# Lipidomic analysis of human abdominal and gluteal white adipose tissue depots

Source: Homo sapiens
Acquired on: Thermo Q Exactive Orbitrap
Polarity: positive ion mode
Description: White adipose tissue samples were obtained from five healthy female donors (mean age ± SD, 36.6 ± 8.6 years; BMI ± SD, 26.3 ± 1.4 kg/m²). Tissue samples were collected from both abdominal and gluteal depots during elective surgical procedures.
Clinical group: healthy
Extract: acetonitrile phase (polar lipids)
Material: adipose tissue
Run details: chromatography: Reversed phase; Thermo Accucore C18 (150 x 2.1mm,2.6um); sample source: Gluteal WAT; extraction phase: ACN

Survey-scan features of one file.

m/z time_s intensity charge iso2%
510.3570 235 1.9e5 - -
356.3533 235 7.1e4 - -
257.1631 235 5.3e4 - -
369.2645 235 4.9e4 - -
418.3173 238 4.1e5 - -
270.2798 238 3.1e5 - -
284.8705 238 1.7e5 - -
467.4582 238 1.6e5 - -
446.3489 238 1.2e5 - -
341.2331 238 6.4e4 - -
598.4462 238 6.0e4 - -
325.2379 238 5.1e4 - -
464.3154 240 3.9e5 - -
338.3425 240 8.6e4 - -
353.3426 240 7.7e4 - -
329.3615 240 6.4e4 - -
391.8302 240 6.4e4 - -
442.7922 240 6.3e4 - -
341.2694 240 6.0e4 - -
376.2706 240 5.8e4 - -
848.7725 240 5.3e4 - -
385.1548 240 4.9e4 - -
854.5232 243 1.7e5 - -
480.4272 243 9.8e4 - -
457.3513 243 8.7e4 - -
304.8961 243 8.0e4 - -
314.3424 246 3.6e5 - -
256.2641 246 3.0e5 - -
341.3534 246 2.9e5 - -
286.2298 246 2.7e5 - -
369.3848 246 2.2e5 - -
650.4410 246 1.5e5 - -
417.3019 246 1.3e5 - -
733.5200 246 8.9e4 - -
298.3476 248 3.8e5 - -
375.3226 248 2.5e5 - -
711.5068 248 1.7e5 2 -
427.2658 248 9.0e4 - -
355.3691 248 7.8e4 - -
428.3748 251 3.0e5 - -
391.3428 251 2.6e5 1 -
689.4939 251 1.8e5 2 -
507.1390 251 5.7e4 - -
280.2357 251 5.2e4 - -
336.1294 251 4.7e4 - -
583.4159 253 3.4e5 - -
667.4806 253 2.4e5 2 -
749.4005 253 2.0e5 - -
440.3151 253 1.8e5 - -
518.3702 253 1.4e5 - -
581.4012 253 9.5e4 - -
523.3256 253 7.7e4 - -
261.1120 253 5.9e4 - -
269.1755 253 5.1e4 - -
326.3062 259 5.0e5 - -
376.3197 259 3.7e5 - -
623.4543 259 3.5e5 2 -
645.4678 259 3.0e5 2 -
492.8854 259 1.2e5 - -
270.3162 259 1.1e5 - -
385.3794 259 8.9e4 - -
344.2438 259 5.2e4 - -
272.2227 259 4.6e4 - -
582.2090 262 4.6e5 - -
354.3375 262 3.2e5 - -
336.3269 262 1.7e5 - -
373.9006 262 7.4e4 - -
429.2618 262 6.4e4 - -
509.8765 262 4.8e4 - -
537.2733 264 6.0e5 - -
601.4414 264 4.1e5 2 -
427.3905 264 3.3e5 - -
372.3482 264 1.7e5 - -
505.3551 264 8.4e4 - -
346.8809 264 7.8e4 - -
365.3467 264 6.5e4 - -
514.8782 264 5.3e4 - -
579.4282 267 5.2e5 2 -
392.2657 267 2.5e5 1 -
802.5232 267 1.5e5 - -
352.2466 267 1.5e5 - -
368.2206 267 7.5e4 - -
420.2971 267 7.1e4 - -
521.3831 267 6.2e4 - -
476.3080 267 6.0e4 - -
876.8031 267 5.3e4 - -
557.4149 270 4.9e5 2 -
282.2798 272 2.7e5 - -
324.2175 272 1.4e5 - -
314.3060 272 8.5e4 - -
584.5252 272 5.7e4 - -
535.4020 275 4.6e5 2 -
389.3172 275 3.9e5 - -
546.3544 275 3.2e5 1 -
390.3224 275 1.7e5 - -
477.0979 275 6.1e4 - -
513.3890 278 4.1e5 2 -
270.2798 278 2.5e5 - -
385.2108 278 1.8e5 - -
395.2892 278 7.1e4 - -
